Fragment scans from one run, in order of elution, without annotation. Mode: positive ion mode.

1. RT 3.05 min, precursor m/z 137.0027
86.992 999 / 95.009 984 / 95.999 704 / 86.004 346 / 104.014 318 / 77.984 186 / 125.014 176 / 116.004 159 / 97.008 146 / 73.979 112 / 107.986 84 / 118.947 57 / 116.980 51 / 125.998 49 / 99.002 47 / 91.119 46 / 102.950 40 / 79.020 34 / 101.997 33 / 108.137 33 / 100.935 32 / 69.943 26 / 87.927 26 / 122.072 23 / 107.105 20 / 94.961 20

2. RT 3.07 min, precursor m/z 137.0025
95.009 999 / 86.992 699 / 95.999 681 / 104.014 341 / 86.003 288 / 116.006 262 / 97.003 115 / 87.996 82 / 120.963 69 / 125.013 69 / 102.953 59 / 87.929 59 / 76.998 49 / 77.985 34 / 105.015 31 / 107.930 28 / 79.021 25 / 108.139 25 / 100.962 24 / 78.112 24 / 118.988 23 / 71.940 22 / 104.126 20

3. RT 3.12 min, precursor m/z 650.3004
547.270 999 / 337.098 982 / 556.778 887 / 547.771 756 / 556.272 747 / 255.063 744 / 237.028 665 / 365.078 650 / 611.297 519 / 328.093 469 / 548.270 429 / 541.268 387 / 279.035 306 / 509.119 306 / 439.361 298 / 159.117 251 / 177.165 248 / 245.119 238 / 203.022 230 / 261.029 218 / 478.197 210 / 245.032 203 / 85.027 202 / 287.042 194 / 97.029 189 / 201.004 187 / 163.145 187 / 346.102 185 / 177.004 183 / 201.162 178 / 221.191 178 / 611.795 175 / 307.067 171 / 107.087 170 / 541.768 170 / 393.711 170

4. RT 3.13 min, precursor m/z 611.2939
337.097 999 / 556.285 815 / 547.273 784 / 237.032 520 / 541.260 461 / 105.071 336 / 107.084 326 / 557.278 313 / 556.766 303 / 440.369 303 / 547.770 293 / 347.063 291 / 221.037 287 / 161.132 285 / 509.118 266 / 177.163 259 / 189.158 257 / 511.151 254 / 255.072 250 / 439.362 244 / 365.072 240 / 548.267 239 / 279.010 237 / 478.200 233 / 163.148 230 / 219.016 225 / 158.996 208 / 279.042 208 / 225.000 205 / 201.164 202 / 221.191 201 / 328.098 199 / 157.105 198 / 305.244 188 / 128.989 183 / 269.032 176

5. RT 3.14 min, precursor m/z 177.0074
95.009 999 / 104.014 453 / 96.005 336 / 86.002 239 / 116.005 233 / 86.998 142 / 117.003 128 / 126.009 106 / 105.014 100 / 147.005 85 / 125.011 82 / 97.003 81 / 108.994 75 / 146.007 74 / 77.987 72 / 117.999 57 / 76.997 56 / 107.998 40 / 87.993 38 / 88.993 38 / 78.991 29 / 102.952 23 / 91.052 23 / 97.994 22

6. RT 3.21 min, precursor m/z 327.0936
170.915 999 / 188.925 948 / 248.927 344 / 171.906 337 / 191.914 269 / 206.931 254 / 173.899 229 / 193.096 217 / 155.085 196 / 128.068 192 / 107.087 181 / 173.009 168 / 251.016 167 / 153.070 166 / 189.928 160 / 168.091 148 / 189.003 141 / 209.037 141 / 249.089 137 / 134.979 135 / 155.890 118 / 246.937 116 / 227.103 115 / 186.925 110 / 161.090 100 / 171.174 96 / 167.083 91 / 134.998 91 / 239.083 90 / 189.110 88 / 211.122 87 / 190.925 87 / 170.111 86 / 145.100 82 / 107.954 81 / 155.039 80

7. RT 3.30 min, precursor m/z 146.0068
95.010 999 / 104.017 779 / 134.923 641 / 86.992 628 / 96.000 405 / 90.947 373 / 72.938 364 / 116.007 331 / 87.906 308 / 86.002 300 / 136.912 240 / 116.908 216 / 106.925 190 / 124.992 179 / 97.007 167 / 108.925 167 / 76.998 166 / 76.979 158 / 93.954 148 / 116.996 128 / 106.984 125 / 123.993 116 / 118.903 115 / 107.949 95 / 87.927 90 / 136.934 77 / 102.950 68 / 115.985 63 / 108.957 60

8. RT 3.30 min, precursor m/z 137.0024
95.008 999 / 86.992 937 / 95.999 438 / 86.004 370 / 104.013 305 / 116.004 167 / 77.985 163 / 125.010 95 / 87.998 93 / 108.009 79 / 90.000 71 / 76.997 50 / 97.008 38 / 99.006 36 / 75.900 33 / 78.919 31 / 102.953 31 / 91.984 29 / 87.930 29 / 90.087 29 / 101.999 25 / 87.093 24 / 89.016 23 / 76.075 22

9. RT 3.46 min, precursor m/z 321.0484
116.007 999 / 135.047 715 / 95.008 595 / 182.983 586 / 104.014 548 / 125.007 491 / 199.050 390 / 84.960 357 / 105.018 321 / 201.060 263 / 117.001 251 / 165.042 244 / 86.004 244 / 287.051 242 / 105.043 236 / 180.984 224 / 265.039 222 / 158.026 221 / 137.038 218 / 115.055 214 / 151.037 212 / 229.009 210 / 175.103 205 / 142.039 200 / 252.993 185 / 118.952 185 / 216.010 181 / 181.042 176 / 234.017 175 / 171.005 166 / 115.023 166 / 275.040 165 / 224.069 162 / 104.998 158 / 164.971 151 / 276.192 149

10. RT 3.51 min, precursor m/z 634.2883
556.274 999 / 337.097 664 / 556.779 642 / 365.077 356 / 328.096 349 / 565.281 262 / 255.066 225 / 219.019 165 / 557.280 151 / 261.034 143 / 279.042 142 / 237.026 134 / 595.284 133 / 509.118 125 / 85.027 122 / 203.023 108 / 129.054 106 / 245.031 102 / 255.037 89 / 221.032 89 / 285.028 88 / 347.070 85 / 97.028 78 / 227.024 77 / 201.008 76 / 191.042 74 / 407.096 74 / 565.783 71 / 305.057 69 / 264.065 69 / 145.101 65 / 596.290 64 / 133.099 64 / 157.101 64 / 177.011 63 / 328.318 61

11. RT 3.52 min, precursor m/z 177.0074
95.009 999 / 104.014 478 / 96.006 408 / 86.003 293 / 116.006 277 / 86.995 178 / 105.014 167 / 125.010 134 / 147.005 110 / 117.999 110 / 117.003 101 / 97.003 76 / 146.007 74 / 126.008 45 / 108.994 44 / 87.995 43 / 109.990 31 / 106.997 24

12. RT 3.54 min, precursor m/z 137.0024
86.993 999 / 95.999 873 / 95.009 836 / 104.014 665 / 86.002 327 / 116.006 125 / 125.012 119 / 87.996 110 / 77.986 78 / 76.999 76 / 104.991 57 / 86.949 55 / 96.996 51 / 88.930 43 / 118.993 41 / 74.976 40 / 94.895 38 / 102.953 36 / 85.949 36 / 87.928 35 / 118.980 34 / 105.043 29 / 107.001 25 / 90.948 22 / 78.015 21

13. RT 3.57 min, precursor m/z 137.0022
95.998 999 / 95.010 980 / 104.015 756 / 86.992 504 / 77.985 460 / 86.002 254 / 125.013 180 / 116.009 147 / 69.990 120 / 87.999 96 / 97.007 81 / 80.010 64 / 105.011 64 / 87.930 55 / 97.996 55 / 109.095 42 / 91.983 41 / 126.008 35 / 100.937 27 / 109.005 26

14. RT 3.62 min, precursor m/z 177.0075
95.009 999 / 104.013 505 / 116.007 293 / 96.005 266 / 86.002 222 / 117.004 196 / 117.998 173 / 86.993 149 / 125.010 145 / 107.000 91 / 76.999 84 / 147.007 82 / 108.996 75 / 126.009 72 / 97.003 72 / 77.989 68 / 146.007 54 / 105.012 53 / 107.997 37 / 118.951 37 / 109.986 30 / 138.998 30 / 106.007 30 / 78.996 24 / 118.996 21 / 146.894 20

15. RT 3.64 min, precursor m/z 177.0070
95.009 999 / 104.014 434 / 86.003 270 / 96.004 261 / 116.005 228 / 86.996 186 / 117.003 163 / 105.012 124 / 118.001 114 / 125.012 110 / 97.004 71 / 147.004 62 / 107.999 56 / 106.996 48 / 146.008 44 / 87.999 42 / 106.010 40 / 78.986 37 / 126.010 37 / 108.991 33 / 88.993 27 / 91.053 26 / 111.870 23 / 97.998 23 / 79.020 23 / 76.997 22 / 102.948 21 / 86.113 20 / 81.994 20

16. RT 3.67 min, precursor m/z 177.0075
95.009 999 / 104.014 536 / 86.003 269 / 96.004 214 / 116.005 192 / 86.995 136 / 118.001 136 / 117.004 104 / 125.010 97 / 91.055 83 / 96.997 71 / 126.008 66 / 147.004 64 / 105.012 62 / 76.996 48 / 108.994 44 / 137.000 42 / 138.000 33 / 107.987 30 / 127.006 29 / 87.990 28 / 77.995 27 / 146.008 26 / 107.001 25 / 72.992 22 / 88.930 22 / 79.022 20

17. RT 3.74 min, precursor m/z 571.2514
571.252 999 / 511.237 304 / 105.035 122 / 313.177 116 / 512.234 107 / 437.191 101 / 211.148 94 / 231.134 93 / 159.082 74 / 267.172 72 / 175.113 71 / 409.160 70 / 181.107 59 / 106.037 55 / 269.156 54 / 131.088 54 / 81.071 52 / 329.177 52 / 99.044 52 / 112.089 49 / 243.173 46 / 377.197 46 / 285.184 45 / 395.130 43 / 407.229 43 / 435.215 42 / 241.125 41 / 254.144 41 / 289.209 41 / 135.115 39 / 229.120 39 / 147.083 38 / 177.090 38 / 389.185 38 / 265.162 37 / 223.130 37

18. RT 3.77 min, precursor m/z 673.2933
389.197 999 / 223.134 795 / 311.163 675 / 105.033 556 / 327.160 505 / 329.175 494 / 107.050 451 / 293.152 446 / 283.171 396 / 595.247 359 / 265.158 355 / 491.225 339 / 387.176 326 / 175.078 280 / 281.153 253 / 371.188 237 / 493.224 232 / 161.098 230 / 189.093 230 / 353.172 209 / 137.098 208 / 165.088 205 / 475.232 195 / 143.077 192 / 285.182 189 / 203.107 188 / 268.146 185 / 205.121 169 / 239.142 169 / 345.175 169 / 199.115 168 / 390.207 157 / 106.041 157 / 172.086 154 / 214.133 152 / 369.168 151

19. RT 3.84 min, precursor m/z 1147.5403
585.270 999 / 525.248 284 / 586.273 277 / 526.251 82 / 205.084 70 / 587.276 39 / 295.169 32 / 465.227 22

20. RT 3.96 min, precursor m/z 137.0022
95.010 999 / 95.997 810 / 86.993 643 / 104.013 323 / 77.988 220 / 125.011 201 / 86.003 167 / 78.985 102 / 74.013 100 / 76.998 91 / 81.972 77 / 116.995 73 / 87.931 66 / 100.982 57 / 108.927 52 / 116.005 51 / 78.064 29 / 108.956 25

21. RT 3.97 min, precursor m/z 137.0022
95.998 999 / 95.009 780 / 104.014 658 / 86.992 472 / 86.002 322 / 77.988 316 / 87.987 119 / 87.997 117 / 116.006 103 / 116.997 82 / 78.989 64 / 97.000 54 / 99.002 50 / 105.013 48 / 76.996 43 / 94.981 42 / 102.951 35 / 120.963 34 / 134.918 34 / 101.907 34 / 118.947 33 / 122.939 27

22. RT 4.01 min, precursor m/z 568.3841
289.256 999 / 201.165 646 / 119.087 460 / 133.100 445 / 161.134 429 / 269.227 407 / 121.097 405 / 187.145 370 / 189.165 312 / 145.102 303 / 85.026 285 / 147.117 272 / 131.086 245 / 259.244 238 / 407.314 234 / 173.129 219 / 71.049 208 / 109.097 206 / 287.238 197 / 135.115 187 / 195.171 182 / 270.221 176 / 267.193 174 / 123.081 168 / 123.117 168 / 164.106 166 / 227.181 159 / 163.159 159 / 143.086 152 / 173.087 150 / 185.129 140 / 243.207 139 / 215.165 135 / 285.223 132 / 111.044 131 / 207.143 128

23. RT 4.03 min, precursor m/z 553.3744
289.254 999 / 119.086 434 / 133.101 263 / 201.163 250 / 307.267 176 / 187.148 171 / 189.162 154 / 121.102 135 / 159.115 135 / 271.244 127 / 290.258 117 / 173.133 91 / 161.134 90 / 203.181 88 / 188.149 67 / 123.116 65 / 195.178 65 / 145.105 63 / 95.085 61 / 191.178 56 / 135.117 54 / 147.122 52 / 107.082 50 / 105.031 49 / 85.064 45 / 105.060 44 / 109.100 43 / 311.179 41 / 231.225 39 / 157.100 39 / 101.059 38 / 85.027 36 / 247.207 36 / 213.120 36 / 119.063 35 / 233.187 35

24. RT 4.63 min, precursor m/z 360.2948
79.020 999 / 282.279 362 / 153.958 216 / 105.033 204 / 265.253 166 / 272.887 118 / 300.878 115 / 152.951 107 / 265.287 79 / 78.916 76 / 111.083 73 / 170.948 65 / 72.100 60 / 240.877 59 / 168.942 59 / 155.951 58 / 127.114 56 / 198.184 55 / 107.084 54 / 88.078 53 / 139.112 51 / 209.190 48 / 248.246 47 / 156.946 46 / 215.957 46 / 106.035 44 / 276.885 43 / 282.883 43 / 97.101 43 / 297.966 42 / 129.147 42 / 154.965 42 / 282.247 42 / 179.188 41 / 110.971 41 / 241.239 41

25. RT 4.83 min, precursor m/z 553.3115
251.047 999 / 363.173 975 / 419.234 690 / 307.109 543 / 475.297 399 / 364.175 168 / 420.242 120 / 252.049 100 / 476.300 97 / 225.041 69 / 79.019 69 / 147.118 58 / 308.108 58 / 91.060 45 / 355.076 41 / 223.067 37 / 299.060 37 / 105.069 35 / 371.104 35 / 437.257 24 / 175.017 22 / 221.837 21 / 300.058 20

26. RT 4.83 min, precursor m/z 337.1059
337.102 999 / 218.869 184 / 133.085 181 / 165.086 178 / 153.094 155 / 164.085 148 / 174.931 130 / 152.042 119 / 180.947 114 / 172.953 113 / 222.897 102 / 321.108 88 / 219.134 83 / 134.941 76 / 173.134 61 / 142.922 53

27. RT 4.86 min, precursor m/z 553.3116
251.047 999 / 363.171 819 / 419.236 694 / 307.108 470 / 475.301 345 / 420.242 101 / 308.121 86 / 252.053 75 / 476.304 64 / 269.054 57 / 79.019 55 / 364.176 53 / 355.068 48 / 325.120 47 / 362.800 40 / 285.001 40 / 225.046 36 / 147.114 33 / 363.106 32 / 171.020 28 / 123.118 26 / 225.093 22

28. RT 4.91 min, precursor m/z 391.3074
391.307 999 / 79.018 105 / 290.850 17 / 368.872 17 / 93.034 16 / 115.056 14 / 188.137 14 / 149.025 13 / 339.726 13 / 77.002 12 / 95.029 11 / 81.069 10 / 111.063 10 / 226.849 9 / 149.062 9 / 225.203 9 / 350.903 9 / 117.073 8 / 97.038 8 / 85.046 8 / 175.886 8 / 368.928 8 / 292.887 8 / 103.056 7 / 125.078 7 / 373.279 7 / 288.899 7 / 81.001 7 / 291.829 7 / 129.071 6 / 334.139 6 / 190.920 6 / 95.010 6 / 152.039 6 / 101.043 6 / 141.001 6

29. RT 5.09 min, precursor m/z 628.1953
225.044 999 / 299.062 916 / 355.072 811 / 285.010 620 / 223.065 429 / 371.102 411 / 91.057 407 / 300.065 288 / 73.046 264 / 226.043 209 / 359.032 199 / 283.034 190 / 167.055 176 / 356.073 175 / 429.090 155 / 286.008 127 / 372.105 105 / 297.082 105 / 281.053 105 / 445.124 102 / 301.056 101 / 357.072 93 / 373.092 91 / 224.065 81 / 227.030 74 / 268.985 70 / 360.027 69 / 207.036 66 / 266.996 65 / 287.007 61 / 109.066 59 / 149.046 57 / 341.016 55 / 303.023 43 / 268.000 41 / 282.041 40

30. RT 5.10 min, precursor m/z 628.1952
299.061 999 / 355.070 797 / 225.042 757 / 285.010 559 / 371.103 474 / 223.062 453 / 91.057 279 / 356.071 274 / 73.046 255 / 359.025 253 / 300.063 241 / 167.056 192 / 281.053 192 / 357.068 186 / 226.043 185 / 429.092 150 / 283.031 127 / 286.010 126 / 445.113 102 / 372.113 88 / 149.049 84 / 297.081 72 / 301.066 70 / 303.012 69 / 373.080 66 / 267.006 58 / 207.032 55 / 169.045 53 / 267.220 52 / 265.014 50 / 227.022 48 / 430.084 48 / 268.967 48 / 374.079 44 / 446.130 40 / 286.996 36

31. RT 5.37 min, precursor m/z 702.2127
355.071 999 / 299.063 911 / 225.043 786 / 371.102 624 / 285.009 499 / 223.064 457 / 429.090 437 / 359.029 352 / 91.057 288 / 167.056 258 / 445.120 220 / 73.046 203 / 300.064 193 / 356.070 186 / 297.083 144 / 226.043 120 / 430.090 113 / 283.031 105 / 281.049 102 / 372.104 95 / 149.045 95 / 286.009 90 / 360.030 89 / 357.067 89 / 267.001 82 / 301.057 78 / 373.096 75 / 303.020 73 / 446.122 69 / 239.095 67 / 207.031 61 / 227.040 60 / 224.064 54 / 341.020 54 / 361.030 51 / 168.056 46

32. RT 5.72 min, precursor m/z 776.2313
299.062 999 / 225.043 711 / 355.070 697 / 285.009 606 / 371.102 521 / 91.057 510 / 359.030 355 / 223.064 348 / 73.045 347 / 300.064 240 / 167.055 237 / 429.087 218 / 445.123 172 / 356.071 142 / 281.051 128 / 360.035 118 / 149.044 117 / 283.028 115 / 372.102 115 / 266.998 111 / 286.008 108 / 303.017 107 / 297.081 99 / 357.069 95 / 226.044 91 / 430.092 88 / 224.067 83 / 341.017 79 / 109.068 74 / 301.058 68 / 342.995 56 / 503.111 43 / 446.118 43 / 287.007 43 / 373.110 42 / 415.036 40

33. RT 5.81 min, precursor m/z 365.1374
365.133 999 / 300.874 215 / 156.140 75 / 154.101 72 / 236.874 69 / 207.069 67 / 283.863 65 / 105.043 63 / 244.120 57 / 173.958 53 / 157.932 52 / 277.125 46 / 196.871 45 / 168.940 44 / 324.329 43 / 339.975 41 / 298.927 41 / 187.039 40 / 193.882 40 / 311.985 39 / 249.973 37 / 246.901 36 / 213.889 36 / 250.225 36 / 298.019 36 / 158.940 32 / 155.957 31

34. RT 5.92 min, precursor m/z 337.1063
337.107 999 / 184.885 104 / 307.071 95 / 240.864 92 / 142.946 91 / 204.888 79 / 152.948 76 / 173.960 74 / 155.988 72 / 275.991 72 / 186.875 68 / 255.896 64 / 140.946 60 / 212.959 58 / 276.977 53 / 139.073 52 / 157.101 51 / 277.053 50 / 171.931 49 / 335.148 48 / 288.062 47 / 172.888 40 / 169.952 39 / 262.977 34 / 170.960 31

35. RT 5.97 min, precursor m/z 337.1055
221.205 999 / 167.920 903 / 211.003 875 / 154.988 773 / 155.986 767 / 168.959 717 / 258.968 565 / 183.062 502 / 154.945 440 / 185.085 435 / 180.948 389 / 122.936 327 / 153.993 322

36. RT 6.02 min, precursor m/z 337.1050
337.104 999 / 198.960 220 / 293.002 211 / 121.107 186 / 170.935 165 / 90.030 162 / 171.004 149 / 104.932 146 / 154.946 123 / 276.988 121 / 214.955 118 / 253.063 118 / 172.958 108 / 189.009 105 / 156.987 104 / 109.931 102 / 174.949 101 / 217.079 99 / 185.890 98 / 321.097 95 / 190.932 77 / 153.993 72 / 296.324 72 / 256.262 70 / 148.994 49

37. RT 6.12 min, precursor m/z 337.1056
337.108 999 / 154.963 224 / 296.330 176 / 213.015 173 / 155.990 135 / 189.000 121 / 154.941 112 / 250.868 109 / 144.992 105 / 158.943 97 / 79.012 92 / 116.971 89 / 182.940 82 / 147.099 72 / 258.977 72 / 278.283 72 / 288.887 68 / 308.866 64 / 195.207 57 / 182.999 47 / 279.081 47

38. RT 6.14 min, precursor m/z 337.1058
337.106 999 / 296.330 183 / 146.990 145 / 123.079 111 / 162.951 106 / 154.974 106 / 199.968 98 / 107.085 89 / 79.020 76 / 140.933 75 / 152.945 75 / 320.298 75 / 235.125 71 / 120.868 68 / 218.960 65 / 277.981 64 / 155.986 63 / 181.045 52 / 154.950 52 / 105.030 46 / 198.958 41 / 301.225 35

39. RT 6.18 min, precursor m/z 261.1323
261.129 999 / 194.010 240 / 155.950 112 / 105.042 75 / 152.987 73 / 154.946 70 / 170.998 67 / 92.948 66 / 189.090 63 / 156.963 63 / 233.897 62 / 164.924 62 / 189.007 58 / 165.960 56 / 251.916 47 / 119.084 47 / 166.956 46 / 104.908 43 / 188.117 40 / 74.931 40 / 162.980 38 / 161.097 37 / 214.985 34 / 245.067 34 / 176.066 33 / 228.891 33 / 123.922 32 / 185.039 31 / 179.105 30 / 80.020 30 / 137.057 29 / 182.949 29 / 116.967 29 / 120.913 28 / 190.988 28 / 224.935 28

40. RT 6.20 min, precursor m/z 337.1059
337.106 999 / 226.764 195 / 303.057 112 / 74.095 101 / 155.958 92 / 154.987 81 / 178.947 79 / 199.958 74 / 319.079 71 / 172.886 70 / 201.010 69 / 309.114 60 / 90.979 55 / 310.024 45 / 223.003 43 / 277.127 42 / 230.968 36

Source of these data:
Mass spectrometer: Maxis II HD Bruker q-TOF
Run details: run type: standard
Study: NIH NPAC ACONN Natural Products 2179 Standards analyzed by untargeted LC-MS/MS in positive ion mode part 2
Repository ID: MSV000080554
